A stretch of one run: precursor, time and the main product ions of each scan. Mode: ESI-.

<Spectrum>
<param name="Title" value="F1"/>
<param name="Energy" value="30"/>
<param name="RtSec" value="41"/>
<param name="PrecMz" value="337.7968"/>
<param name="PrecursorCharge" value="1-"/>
<Mz>61.430 83.701 128.980 318.888 337.799</Mz>
<intensity>32 33 29 40 100</intensity>
</Spectrum>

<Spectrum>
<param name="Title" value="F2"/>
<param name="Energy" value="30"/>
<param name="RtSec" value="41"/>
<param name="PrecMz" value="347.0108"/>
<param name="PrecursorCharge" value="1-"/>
<Mz>66.902 71.939 82.876 129.056 173.046 231.965 283.116 337.852</Mz>
<intensity>9 10 10 14 100 13 10 10</intensity>
</Spectrum>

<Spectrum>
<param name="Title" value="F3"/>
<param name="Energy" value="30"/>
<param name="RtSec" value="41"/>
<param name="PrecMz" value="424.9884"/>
<Mz>90.126 113.577 118.325 173.046 214.536 220.749</Mz>
<intensity>38 34 35 100 39 36</intensity>
</Spectrum>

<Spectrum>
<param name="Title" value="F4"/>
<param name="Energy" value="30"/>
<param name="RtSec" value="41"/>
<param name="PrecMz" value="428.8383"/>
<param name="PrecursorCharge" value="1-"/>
<Mz>102.032 116.929 202.939 205.241 246.065</Mz>
<intensity>35 100 37 35 37</intensity>
</Spectrum>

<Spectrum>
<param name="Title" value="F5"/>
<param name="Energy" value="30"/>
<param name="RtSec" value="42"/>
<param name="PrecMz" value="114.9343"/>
<Mz>97.933 101.961 114.934</Mz>
<intensity>4 4 100</intensity>
</Spectrum>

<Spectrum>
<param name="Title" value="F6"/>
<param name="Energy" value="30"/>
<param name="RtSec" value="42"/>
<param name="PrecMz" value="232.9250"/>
<Mz>64.741 68.399 83.100 104.501 200.759 214.915 232.926</Mz>
<intensity>24 24 26 21 27 81 100</intensity>
</Spectrum>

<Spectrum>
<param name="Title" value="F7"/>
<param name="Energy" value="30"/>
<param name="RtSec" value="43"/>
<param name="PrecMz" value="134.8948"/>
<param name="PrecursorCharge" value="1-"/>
<Mz>79.093 134.895</Mz>
<intensity>2 100</intensity>
</Spectrum>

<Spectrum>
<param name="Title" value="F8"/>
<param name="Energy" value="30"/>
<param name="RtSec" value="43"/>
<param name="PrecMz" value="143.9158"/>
<Mz>55.953 99.926 100.945 143.917</Mz>
<intensity>10 100 11 24</intensity>
</Spectrum>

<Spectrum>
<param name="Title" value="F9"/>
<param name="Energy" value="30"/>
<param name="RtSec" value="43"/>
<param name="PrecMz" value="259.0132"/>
<Mz>52.544 68.737 82.852 120.727 129.741 155.767 215.832 251.468 259.012</Mz>
<intensity>20 20 17 23 18 17 19 17 100</intensity>
</Spectrum>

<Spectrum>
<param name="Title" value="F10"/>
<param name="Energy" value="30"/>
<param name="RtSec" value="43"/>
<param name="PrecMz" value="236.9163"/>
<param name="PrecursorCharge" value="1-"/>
<Mz>216.910 217.909 218.906 236.916</Mz>
<intensity>36 3 14 100</intensity>
</Spectrum>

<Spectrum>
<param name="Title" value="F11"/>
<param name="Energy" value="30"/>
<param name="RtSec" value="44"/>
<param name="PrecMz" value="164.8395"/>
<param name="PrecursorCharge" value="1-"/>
<Mz>121.030 136.933 164.839</Mz>
<intensity>5 2 100</intensity>
</Spectrum>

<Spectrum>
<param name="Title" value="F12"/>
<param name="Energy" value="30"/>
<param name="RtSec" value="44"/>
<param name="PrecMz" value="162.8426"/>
<Mz>88.041 132.031 162.843</Mz>
<intensity>2 2 100</intensity>
</Spectrum>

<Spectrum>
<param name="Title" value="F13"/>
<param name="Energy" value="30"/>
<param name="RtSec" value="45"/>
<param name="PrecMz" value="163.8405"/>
<Mz>50.016 126.115 137.933 163.840</Mz>
<intensity>5 4 5 100</intensity>
</Spectrum>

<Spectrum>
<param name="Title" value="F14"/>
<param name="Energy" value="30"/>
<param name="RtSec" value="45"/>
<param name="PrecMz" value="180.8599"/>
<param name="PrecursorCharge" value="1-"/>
<Mz>42.247 45.125 48.573 59.993 112.169 180.859</Mz>
<intensity>4 4 3 4 5 100</intensity>
</Spectrum>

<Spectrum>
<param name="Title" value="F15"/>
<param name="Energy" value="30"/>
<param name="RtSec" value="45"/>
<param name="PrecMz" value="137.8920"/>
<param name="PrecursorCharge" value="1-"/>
<Mz>93.046 129.878 137.892</Mz>
<intensity>8 3 100</intensity>
</Spectrum>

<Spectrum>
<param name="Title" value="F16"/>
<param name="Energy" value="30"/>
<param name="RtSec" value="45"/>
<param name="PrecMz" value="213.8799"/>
<Mz>48.114 97.321 115.021 123.539 176.950 177.903 186.397</Mz>
<intensity>5 4 11 4 8 100 4</intensity>
</Spectrum>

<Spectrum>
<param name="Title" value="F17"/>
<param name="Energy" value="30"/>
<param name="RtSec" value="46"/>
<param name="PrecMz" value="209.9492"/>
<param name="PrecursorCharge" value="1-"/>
<Mz>61.988 78.919 80.917 209.949</Mz>
<intensity>100 4 4 61</intensity>
</Spectrum>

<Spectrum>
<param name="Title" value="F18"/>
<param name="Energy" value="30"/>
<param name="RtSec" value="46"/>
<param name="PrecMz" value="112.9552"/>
<Mz>44.998 68.009 68.996 95.952 112.955</Mz>
<intensity>11 3 7 100 38</intensity>
</Spectrum>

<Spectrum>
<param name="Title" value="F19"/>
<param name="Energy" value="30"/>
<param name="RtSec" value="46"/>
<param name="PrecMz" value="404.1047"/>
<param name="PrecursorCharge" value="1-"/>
<Mz>61.988</Mz>
<intensity>100</intensity>
</Spectrum>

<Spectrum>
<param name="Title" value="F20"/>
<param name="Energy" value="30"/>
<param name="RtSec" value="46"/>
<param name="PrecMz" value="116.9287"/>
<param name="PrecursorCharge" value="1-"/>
<Mz>57.929 73.030 96.862 116.929</Mz>
<intensity>2 6 2 100</intensity>
</Spectrum>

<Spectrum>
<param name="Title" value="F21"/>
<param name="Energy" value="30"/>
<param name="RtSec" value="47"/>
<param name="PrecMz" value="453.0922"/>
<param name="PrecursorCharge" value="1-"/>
<Mz>110.976</Mz>
<intensity>100</intensity>
</Spectrum>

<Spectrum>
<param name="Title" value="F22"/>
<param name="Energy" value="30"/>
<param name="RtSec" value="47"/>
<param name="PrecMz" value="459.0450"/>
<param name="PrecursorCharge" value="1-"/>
<Mz>51.158 51.714 95.659 116.929 117.929 147.376 233.224</Mz>
<intensity>3 4 4 100 4 4 3</intensity>
</Spectrum>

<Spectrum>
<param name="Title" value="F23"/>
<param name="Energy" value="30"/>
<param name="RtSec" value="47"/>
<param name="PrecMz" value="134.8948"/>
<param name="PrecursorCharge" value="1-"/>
<Mz>134.048 134.859 134.868 134.895 134.916 134.922 134.939</Mz>
<intensity>1 1 1 100 1 1 1</intensity>
</Spectrum>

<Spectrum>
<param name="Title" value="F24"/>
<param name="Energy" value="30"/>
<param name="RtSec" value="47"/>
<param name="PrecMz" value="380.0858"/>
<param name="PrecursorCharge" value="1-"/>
<Mz>61.529 71.814 76.709 97.900 250.809</Mz>
<intensity>80 93 100 81 99</intensity>
</Spectrum>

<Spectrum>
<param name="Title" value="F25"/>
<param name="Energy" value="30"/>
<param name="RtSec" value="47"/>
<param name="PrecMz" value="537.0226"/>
<Mz>62.604 90.484 194.906 204.060 221.310 224.003 233.596</Mz>
<intensity>34 39 100 49 38 39 39</intensity>
</Spectrum>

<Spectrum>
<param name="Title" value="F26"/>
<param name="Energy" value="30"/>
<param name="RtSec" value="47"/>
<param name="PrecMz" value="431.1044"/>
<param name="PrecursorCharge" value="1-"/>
<Mz>54.461 88.988 110.997 190.857</Mz>
<intensity>10 100 9 9</intensity>
</Spectrum>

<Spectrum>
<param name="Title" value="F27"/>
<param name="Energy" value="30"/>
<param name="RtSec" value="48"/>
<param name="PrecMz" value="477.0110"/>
<Mz>65.080 118.844 266.742 267.049 270.088</Mz>
<intensity>100 86 92 88 86</intensity>
</Spectrum>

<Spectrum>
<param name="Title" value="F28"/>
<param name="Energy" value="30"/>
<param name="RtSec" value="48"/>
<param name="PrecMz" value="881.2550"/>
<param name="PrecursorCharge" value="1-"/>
<Mz>95.940 118.977 149.101 277.961 419.012 503.162 677.915</Mz>
<intensity>77 81 79 75 82 100 76</intensity>
</Spectrum>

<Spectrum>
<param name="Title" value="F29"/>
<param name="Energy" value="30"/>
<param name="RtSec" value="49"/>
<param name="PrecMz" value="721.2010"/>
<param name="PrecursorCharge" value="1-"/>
<Mz>139.131 249.964 277.719 321.178 341.110 377.082 378.088 379.084 380.087 444.127</Mz>
<intensity>7 9 7 7 20 10 10 100 27 8</intensity>
</Spectrum>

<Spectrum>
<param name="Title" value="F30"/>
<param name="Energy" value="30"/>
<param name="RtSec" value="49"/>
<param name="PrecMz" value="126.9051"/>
<Mz>41.999 50.171 61.557 126.905</Mz>
<intensity>5 3 2 100</intensity>
</Spectrum>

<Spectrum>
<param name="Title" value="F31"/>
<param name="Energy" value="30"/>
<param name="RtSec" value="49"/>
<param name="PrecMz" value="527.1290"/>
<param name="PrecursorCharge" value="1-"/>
<Mz>91.024 185.013 277.084 379.385 445.862</Mz>
<intensity>6 100 5 5 6</intensity>
</Spectrum>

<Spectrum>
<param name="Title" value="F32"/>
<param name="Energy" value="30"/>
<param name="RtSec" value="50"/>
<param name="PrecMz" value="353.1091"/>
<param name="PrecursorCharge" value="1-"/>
<Mz>71.024 86.117 116.929 173.046 348.381</Mz>
<intensity>50 50 100 98 46</intensity>
</Spectrum>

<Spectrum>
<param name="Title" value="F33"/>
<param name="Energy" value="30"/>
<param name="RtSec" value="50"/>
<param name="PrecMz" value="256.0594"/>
<Mz>53.517 189.299 208.109</Mz>
<intensity>95 91 100</intensity>
</Spectrum>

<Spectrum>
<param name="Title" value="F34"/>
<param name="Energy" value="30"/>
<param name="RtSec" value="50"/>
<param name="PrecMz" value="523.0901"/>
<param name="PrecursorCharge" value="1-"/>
<Mz>68.983 108.046 112.986 133.983 139.140 141.013 145.830 170.113 502.238</Mz>
<intensity>37 34 100 33 39 42 32 35 34</intensity>
</Spectrum>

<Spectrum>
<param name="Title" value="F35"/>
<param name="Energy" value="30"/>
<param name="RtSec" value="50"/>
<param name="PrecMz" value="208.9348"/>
<Mz>52.149 58.054 61.130 142.383 194.610</Mz>
<intensity>77 89 94 88 100</intensity>
</Spectrum>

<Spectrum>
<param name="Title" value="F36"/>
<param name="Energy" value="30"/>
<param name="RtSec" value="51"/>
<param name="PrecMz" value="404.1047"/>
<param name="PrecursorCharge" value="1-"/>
<Mz>61.988</Mz>
<intensity>100</intensity>
</Spectrum>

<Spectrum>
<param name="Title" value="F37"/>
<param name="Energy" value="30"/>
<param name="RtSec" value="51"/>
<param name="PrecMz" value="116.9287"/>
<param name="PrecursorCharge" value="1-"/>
<Mz>59.014 73.030 99.926 116.929</Mz>
<intensity>1 3 2 100</intensity>
</Spectrum>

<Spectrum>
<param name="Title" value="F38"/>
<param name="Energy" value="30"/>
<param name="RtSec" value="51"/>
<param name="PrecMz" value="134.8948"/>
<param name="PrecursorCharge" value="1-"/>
<Mz>40.031 118.151 134.895</Mz>
<intensity>6 6 100</intensity>
</Spectrum>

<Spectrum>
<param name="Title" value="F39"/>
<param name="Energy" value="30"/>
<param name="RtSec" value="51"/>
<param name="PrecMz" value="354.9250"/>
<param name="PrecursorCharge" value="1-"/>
<Mz>53.551 55.576 63.175 112.986 118.336 132.532 136.764 218.950</Mz>
<intensity>10 10 12 28 11 10 11 100</intensity>
</Spectrum>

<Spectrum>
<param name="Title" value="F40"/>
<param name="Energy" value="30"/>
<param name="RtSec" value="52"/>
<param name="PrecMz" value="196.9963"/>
<Mz>86.007 87.004</Mz>
<intensity>8 100</intensity>
</Spectrum>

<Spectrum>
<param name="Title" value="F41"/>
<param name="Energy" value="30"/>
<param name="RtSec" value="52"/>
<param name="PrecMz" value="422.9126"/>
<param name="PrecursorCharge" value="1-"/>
<Mz>52.303 73.634 82.399 93.479 129.753 133.697 154.616 218.950 227.693 317.179</Mz>
<intensity>13 14 12 14 13 14 13 100 17 14</intensity>
</Spectrum>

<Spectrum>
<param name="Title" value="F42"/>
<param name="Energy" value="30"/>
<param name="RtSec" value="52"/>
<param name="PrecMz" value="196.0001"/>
<Mz>86.007 87.004</Mz>
<intensity>51 100</intensity>
</Spectrum>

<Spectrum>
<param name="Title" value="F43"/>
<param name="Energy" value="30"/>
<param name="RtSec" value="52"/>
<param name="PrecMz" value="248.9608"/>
<Mz>77.052 80.005 87.004 112.986</Mz>
<intensity>44 45 100 96</intensity>
</Spectrum>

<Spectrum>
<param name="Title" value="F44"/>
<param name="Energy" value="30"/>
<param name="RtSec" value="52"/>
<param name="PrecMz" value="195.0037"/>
<Mz>86.007 87.004</Mz>
<intensity>100 50</intensity>
</Spectrum>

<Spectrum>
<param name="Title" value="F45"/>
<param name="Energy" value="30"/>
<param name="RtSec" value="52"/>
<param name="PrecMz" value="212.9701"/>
<Mz>48.712 49.188 72.451 86.007 87.004 94.194 119.979</Mz>
<intensity>3 3 4 16 100 3 3</intensity>
</Spectrum>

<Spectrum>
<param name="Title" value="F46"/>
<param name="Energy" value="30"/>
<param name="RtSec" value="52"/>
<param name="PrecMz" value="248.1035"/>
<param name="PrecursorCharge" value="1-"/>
<Mz>61.005 74.030 87.004 182.847</Mz>
<intensity>29 27 100 26</intensity>
</Spectrum>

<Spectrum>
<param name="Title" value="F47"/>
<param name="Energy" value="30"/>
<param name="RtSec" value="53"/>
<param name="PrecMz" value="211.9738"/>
<Mz>86.007 87.004</Mz>
<intensity>50 100</intensity>
</Spectrum>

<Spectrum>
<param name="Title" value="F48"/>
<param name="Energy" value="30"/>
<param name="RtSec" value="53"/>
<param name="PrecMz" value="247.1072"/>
<Mz>87.004 103.922 107.128 155.806</Mz>
<intensity>100 59 59 63</intensity>
</Spectrum>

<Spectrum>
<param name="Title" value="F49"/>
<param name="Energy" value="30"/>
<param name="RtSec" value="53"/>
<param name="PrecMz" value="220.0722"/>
<Mz>64.594 87.004 177.580</Mz>
<intensity>62 100 70</intensity>
</Spectrum>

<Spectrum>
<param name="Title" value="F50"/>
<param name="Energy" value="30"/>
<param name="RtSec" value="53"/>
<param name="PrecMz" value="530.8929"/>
<Mz>77.102 116.988 218.950 258.943 286.939 456.144 494.429</Mz>
<intensity>20 20 100 25 77 19 21</intensity>
</Spectrum>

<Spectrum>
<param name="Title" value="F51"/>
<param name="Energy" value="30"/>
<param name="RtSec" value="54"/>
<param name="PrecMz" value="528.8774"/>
<Mz>65.433 66.413 70.732 144.791 256.927 324.914 467.848</Mz>
<intensity>18 21 18 18 39 100 18</intensity>
</Spectrum>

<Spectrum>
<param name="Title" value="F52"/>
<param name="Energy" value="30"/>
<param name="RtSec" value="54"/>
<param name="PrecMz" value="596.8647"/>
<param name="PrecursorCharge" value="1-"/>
<Mz>66.148 82.222 110.474 117.072 155.773 201.690 324.916 417.111</Mz>
<intensity>22 20 23 22 23 27 100 23</intensity>
</Spectrum>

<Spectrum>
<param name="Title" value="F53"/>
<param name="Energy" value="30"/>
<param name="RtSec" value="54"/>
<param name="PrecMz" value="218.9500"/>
<Mz>53.006 66.708 112.986</Mz>
<intensity>26 25 100</intensity>
</Spectrum>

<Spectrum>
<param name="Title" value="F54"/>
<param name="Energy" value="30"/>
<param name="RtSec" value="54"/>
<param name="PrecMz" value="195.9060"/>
<Mz>86.007 87.004 122.096 176.895 177.896 195.907</Mz>
<intensity>29 45 7 100 22 38</intensity>
</Spectrum>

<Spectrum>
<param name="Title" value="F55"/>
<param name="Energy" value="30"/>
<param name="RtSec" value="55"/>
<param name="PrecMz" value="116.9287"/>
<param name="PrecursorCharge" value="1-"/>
<Mz>73.030 99.926 116.929</Mz>
<intensity>2 2 100</intensity>
</Spectrum>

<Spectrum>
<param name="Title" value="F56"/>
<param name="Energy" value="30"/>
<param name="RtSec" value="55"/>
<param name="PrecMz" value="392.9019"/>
<Mz>125.846 136.080 256.928 361.397</Mz>
<intensity>29 26 100 32</intensity>
</Spectrum>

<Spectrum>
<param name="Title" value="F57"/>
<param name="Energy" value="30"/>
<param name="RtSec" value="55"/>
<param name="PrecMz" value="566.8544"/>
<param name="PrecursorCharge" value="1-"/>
<Mz>212.795 362.891 405.440 418.500</Mz>
<intensity>45 100 40 43</intensity>
</Spectrum>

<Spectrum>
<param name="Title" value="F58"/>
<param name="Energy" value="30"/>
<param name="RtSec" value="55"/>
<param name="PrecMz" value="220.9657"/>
<Mz>61.413 88.972 103.773 119.594 194.314</Mz>
<intensity>93 94 95 100 83</intensity>
</Spectrum>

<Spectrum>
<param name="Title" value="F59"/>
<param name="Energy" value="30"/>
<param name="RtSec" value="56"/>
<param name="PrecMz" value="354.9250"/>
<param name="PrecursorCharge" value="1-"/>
<Mz>59.864 63.611 89.178 112.986 131.057 218.950 346.495 347.555</Mz>
<intensity>10 9 10 32 9 100 11 9</intensity>
</Spectrum>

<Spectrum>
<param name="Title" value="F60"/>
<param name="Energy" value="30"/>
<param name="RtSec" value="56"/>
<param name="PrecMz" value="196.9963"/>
<Mz>46.023 87.004 163.136 178.894</Mz>
<intensity>28 50 26 100</intensity>
</Spectrum>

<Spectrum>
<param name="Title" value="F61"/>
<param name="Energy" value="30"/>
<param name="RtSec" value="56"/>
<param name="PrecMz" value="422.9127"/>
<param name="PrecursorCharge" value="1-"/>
<Mz>112.986 218.950 286.938</Mz>
<intensity>11 100 19</intensity>
</Spectrum>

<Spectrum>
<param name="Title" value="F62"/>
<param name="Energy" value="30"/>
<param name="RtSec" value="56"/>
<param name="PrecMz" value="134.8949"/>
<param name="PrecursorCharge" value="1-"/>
<Mz>45.949 134.895</Mz>
<intensity>9 100</intensity>
</Spectrum>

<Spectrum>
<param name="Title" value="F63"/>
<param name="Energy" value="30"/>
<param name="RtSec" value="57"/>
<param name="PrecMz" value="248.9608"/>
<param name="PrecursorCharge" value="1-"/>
<Mz>50.757 51.316 64.777 98.621 112.986 113.942 138.636</Mz>
<intensity>6 6 6 5 100 6 5</intensity>
</Spectrum>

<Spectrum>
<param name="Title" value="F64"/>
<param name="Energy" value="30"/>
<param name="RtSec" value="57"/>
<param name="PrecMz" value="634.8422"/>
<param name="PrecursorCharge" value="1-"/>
<Mz>73.834 108.428 164.988 253.622 362.893</Mz>
<intensity>48 51 43 47 100</intensity>
</Spectrum>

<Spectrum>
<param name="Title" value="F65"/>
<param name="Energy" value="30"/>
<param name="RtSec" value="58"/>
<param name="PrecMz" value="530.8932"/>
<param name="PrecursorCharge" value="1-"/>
<Mz>59.012 218.951 238.219 258.945 286.938 302.202 339.701</Mz>
<intensity>35 100 34 39 67 32 32</intensity>
</Spectrum>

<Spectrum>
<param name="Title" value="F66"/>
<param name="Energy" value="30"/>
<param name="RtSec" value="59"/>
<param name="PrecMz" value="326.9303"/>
<Mz>65.323 78.782 91.139 93.154 129.843 131.212 190.955 196.558</Mz>
<intensity>20 24 19 20 21 20 100 23</intensity>
</Spectrum>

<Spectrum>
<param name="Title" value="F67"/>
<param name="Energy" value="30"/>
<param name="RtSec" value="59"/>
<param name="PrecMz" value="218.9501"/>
<Mz>60.035 112.986 174.607 184.460</Mz>
<intensity>22 100 22 23</intensity>
</Spectrum>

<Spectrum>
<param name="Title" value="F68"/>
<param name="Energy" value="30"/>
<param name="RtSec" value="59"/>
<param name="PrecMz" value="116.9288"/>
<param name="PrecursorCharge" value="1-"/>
<Mz>73.030 99.926 116.929</Mz>
<intensity>2 2 100</intensity>
</Spectrum>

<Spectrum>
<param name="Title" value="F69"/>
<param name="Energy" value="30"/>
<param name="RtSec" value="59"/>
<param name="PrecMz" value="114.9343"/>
<Mz>44.998 46.002 90.023 114.934</Mz>
<intensity>20 16 12 100</intensity>
</Spectrum>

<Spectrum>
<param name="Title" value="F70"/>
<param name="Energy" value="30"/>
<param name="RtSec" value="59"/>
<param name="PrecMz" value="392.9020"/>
<Mz>53.357 84.393 103.285 155.613 191.316 210.622 256.928</Mz>
<intensity>27 27 24 23 23 22 100</intensity>
</Spectrum>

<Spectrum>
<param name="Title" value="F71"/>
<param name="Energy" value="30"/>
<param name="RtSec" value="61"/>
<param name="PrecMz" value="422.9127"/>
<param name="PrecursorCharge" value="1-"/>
<Mz>112.986 218.950 238.866 241.952 286.938</Mz>
<intensity>11 100 3 3 20</intensity>
</Spectrum>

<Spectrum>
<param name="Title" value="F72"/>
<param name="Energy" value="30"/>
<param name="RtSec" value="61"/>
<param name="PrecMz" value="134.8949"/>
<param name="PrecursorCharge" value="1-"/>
<Mz>84.874 107.040 134.895</Mz>
<intensity>8 7 100</intensity>
</Spectrum>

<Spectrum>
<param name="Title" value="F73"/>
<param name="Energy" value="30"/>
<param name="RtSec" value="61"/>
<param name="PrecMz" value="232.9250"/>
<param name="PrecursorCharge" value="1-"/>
<Mz>122.926 196.194 214.914 232.926</Mz>
<intensity>25 25 50 100</intensity>
</Spectrum>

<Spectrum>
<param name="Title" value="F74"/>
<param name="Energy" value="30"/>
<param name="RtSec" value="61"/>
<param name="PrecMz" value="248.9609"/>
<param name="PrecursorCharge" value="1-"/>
<Mz>102.073 112.986 140.449 200.889</Mz>
<intensity>55 100 57 51</intensity>
</Spectrum>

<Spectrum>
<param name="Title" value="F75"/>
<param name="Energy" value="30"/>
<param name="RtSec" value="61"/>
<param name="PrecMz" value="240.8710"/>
<Mz>55.405 80.785 82.007 90.231 192.595 240.871</Mz>
<intensity>24 27 31 27 28 100</intensity>
</Spectrum>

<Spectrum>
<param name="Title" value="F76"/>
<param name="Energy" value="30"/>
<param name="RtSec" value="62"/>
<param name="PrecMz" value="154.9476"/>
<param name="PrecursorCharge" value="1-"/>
<Mz>40.746 40.989 53.536 57.426 60.491 113.388 154.948</Mz>
<intensity>31 28 28 27 29 30 100</intensity>
</Spectrum>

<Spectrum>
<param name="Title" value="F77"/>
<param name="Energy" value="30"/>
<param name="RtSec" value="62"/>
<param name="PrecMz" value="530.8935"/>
<Mz>75.014 85.066 218.951 286.938</Mz>
<intensity>49 47 100 81</intensity>
</Spectrum>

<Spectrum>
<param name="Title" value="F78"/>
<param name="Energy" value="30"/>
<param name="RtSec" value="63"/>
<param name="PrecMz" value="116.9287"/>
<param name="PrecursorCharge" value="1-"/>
<Mz>73.030 99.926 116.929</Mz>
<intensity>2 2 100</intensity>
</Spectrum>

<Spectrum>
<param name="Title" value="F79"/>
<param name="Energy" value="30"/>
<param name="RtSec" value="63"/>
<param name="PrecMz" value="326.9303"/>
<Mz>138.977 148.816 190.955</Mz>
<intensity>50 47 100</intensity>
</Spectrum>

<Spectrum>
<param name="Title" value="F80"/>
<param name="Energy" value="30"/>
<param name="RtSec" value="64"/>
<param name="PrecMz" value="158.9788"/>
<Mz>47.958 97.953 114.989 130.984</Mz>
<intensity>24 26 40 100</intensity>
</Spectrum>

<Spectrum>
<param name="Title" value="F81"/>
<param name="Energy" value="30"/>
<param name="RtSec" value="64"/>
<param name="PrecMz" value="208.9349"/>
<Mz>73.106 86.899 93.303</Mz>
<intensity>100 91 90</intensity>
</Spectrum>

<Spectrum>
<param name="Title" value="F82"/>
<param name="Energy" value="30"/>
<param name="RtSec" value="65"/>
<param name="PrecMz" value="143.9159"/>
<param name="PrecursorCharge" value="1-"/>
<Mz>51.438 70.350 99.926 106.783 122.635</Mz>
<intensity>19 17 100 19 17</intensity>
</Spectrum>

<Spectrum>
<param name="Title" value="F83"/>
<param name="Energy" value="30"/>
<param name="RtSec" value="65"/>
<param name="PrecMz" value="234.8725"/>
<Mz>50.249 50.796 88.227 103.969 234.873</Mz>
<intensity>28 29 26 26 100</intensity>
</Spectrum>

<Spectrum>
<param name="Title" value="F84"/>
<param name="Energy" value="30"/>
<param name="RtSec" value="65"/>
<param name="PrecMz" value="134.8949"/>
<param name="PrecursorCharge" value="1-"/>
<Mz>58.022 92.026 122.041 134.895</Mz>
<intensity>1 2 1 100</intensity>
</Spectrum>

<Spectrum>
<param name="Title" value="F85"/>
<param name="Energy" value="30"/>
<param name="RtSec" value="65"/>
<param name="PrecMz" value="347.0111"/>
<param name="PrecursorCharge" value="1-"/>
<Mz>50.379 64.989 101.620 110.144 306.417</Mz>
<intensity>87 96 91 100 88</intensity>
</Spectrum>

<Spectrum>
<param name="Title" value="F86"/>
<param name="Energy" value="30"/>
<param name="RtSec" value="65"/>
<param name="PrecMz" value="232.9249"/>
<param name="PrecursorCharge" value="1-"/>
<Mz>61.071 214.915 232.926</Mz>
<intensity>31 73 100</intensity>
</Spectrum>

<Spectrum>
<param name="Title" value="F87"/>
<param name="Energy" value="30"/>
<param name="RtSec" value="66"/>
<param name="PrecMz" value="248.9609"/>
<Mz>54.903 60.546 63.509 112.986 125.519 127.902 154.747 178.245</Mz>
<intensity>88 85 79 100 91 84 83 96</intensity>
</Spectrum>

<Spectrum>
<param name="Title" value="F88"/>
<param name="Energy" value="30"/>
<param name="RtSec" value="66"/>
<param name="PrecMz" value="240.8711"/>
<Mz>82.045 173.045 240.871</Mz>
<intensity>16 25 100</intensity>
</Spectrum>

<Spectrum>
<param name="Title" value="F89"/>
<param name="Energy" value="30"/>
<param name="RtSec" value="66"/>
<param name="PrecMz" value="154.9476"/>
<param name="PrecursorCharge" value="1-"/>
<Mz>83.995 98.074 111.020 154.948</Mz>
<intensity>24 20 40 100</intensity>
</Spectrum>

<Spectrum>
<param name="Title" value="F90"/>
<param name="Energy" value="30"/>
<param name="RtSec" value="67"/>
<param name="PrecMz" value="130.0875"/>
<Mz>59.014 130.088</Mz>
<intensity>26 100</intensity>
</Spectrum>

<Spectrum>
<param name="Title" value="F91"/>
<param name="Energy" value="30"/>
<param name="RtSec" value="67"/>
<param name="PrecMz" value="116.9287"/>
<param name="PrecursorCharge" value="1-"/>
<Mz>73.030 99.926 116.929</Mz>
<intensity>2 2 100</intensity>
</Spectrum>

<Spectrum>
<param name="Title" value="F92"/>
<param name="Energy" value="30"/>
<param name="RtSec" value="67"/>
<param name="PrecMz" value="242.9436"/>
<Mz>51.618 52.014 86.536 109.774 131.421 151.632 174.958</Mz>
<intensity>68 76 72 73 73 70 100</intensity>
</Spectrum>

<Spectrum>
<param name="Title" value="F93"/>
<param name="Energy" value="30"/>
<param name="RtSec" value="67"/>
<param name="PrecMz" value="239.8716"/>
<Mz>51.439 52.804 64.171 73.378 123.421 148.171 239.872</Mz>
<intensity>23 29 28 27 25 25 100</intensity>
</Spectrum>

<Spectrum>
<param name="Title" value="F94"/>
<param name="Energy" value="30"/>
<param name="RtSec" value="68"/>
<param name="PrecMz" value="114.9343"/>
<Mz>45.206 54.931 63.593 104.754 114.934</Mz>
<intensity>10 10 10 10 100</intensity>
</Spectrum>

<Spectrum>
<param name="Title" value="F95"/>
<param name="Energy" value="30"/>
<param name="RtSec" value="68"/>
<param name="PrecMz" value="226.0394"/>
<Mz>55.155 86.424 87.520 135.442 139.260 226.039</Mz>
<intensity>15 14 16 13 15 100</intensity>
</Spectrum>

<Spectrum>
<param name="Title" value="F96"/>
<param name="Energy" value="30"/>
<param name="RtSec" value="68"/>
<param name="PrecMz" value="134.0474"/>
<Mz>119.603 134.048</Mz>
<intensity>6 100</intensity>
</Spectrum>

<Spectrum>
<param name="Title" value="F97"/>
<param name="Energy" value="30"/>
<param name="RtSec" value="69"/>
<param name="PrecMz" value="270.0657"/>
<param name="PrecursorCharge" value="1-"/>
<Mz>106.909 114.935 193.220 226.040</Mz>
<intensity>25 31 22 100</intensity>
</Spectrum>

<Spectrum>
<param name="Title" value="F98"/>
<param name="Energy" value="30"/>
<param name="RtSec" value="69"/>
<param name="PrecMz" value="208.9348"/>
<Mz>121.031 155.050 157.009 175.138</Mz>
<intensity>86 82 82 100</intensity>
</Spectrum>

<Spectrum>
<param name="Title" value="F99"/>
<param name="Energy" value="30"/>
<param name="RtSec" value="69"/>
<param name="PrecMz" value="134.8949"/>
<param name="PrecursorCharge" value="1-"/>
<Mz>75.009 92.025 107.036 126.060 134.895</Mz>
<intensity>1 1 3 1 100</intensity>
</Spectrum>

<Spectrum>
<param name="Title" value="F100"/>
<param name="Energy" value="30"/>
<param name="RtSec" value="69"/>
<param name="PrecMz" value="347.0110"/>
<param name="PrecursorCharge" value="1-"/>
<Mz>55.321 58.402 64.832 73.565 90.711 107.109 131.968 143.196 173.046</Mz>
<intensity>87 89 96 92 97 99 100 88 95</intensity>
</Spectrum>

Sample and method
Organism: Chryseobacterium timonianum
Mass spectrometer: Thermo Orbitrap Exploris 120
Treatment: psychrophilic isolate inoculated, 6.5 C for 10 days
Material: sterilized milk culture
Strain: isolate G5
Method: negative ion mode
Group: psychrophile
This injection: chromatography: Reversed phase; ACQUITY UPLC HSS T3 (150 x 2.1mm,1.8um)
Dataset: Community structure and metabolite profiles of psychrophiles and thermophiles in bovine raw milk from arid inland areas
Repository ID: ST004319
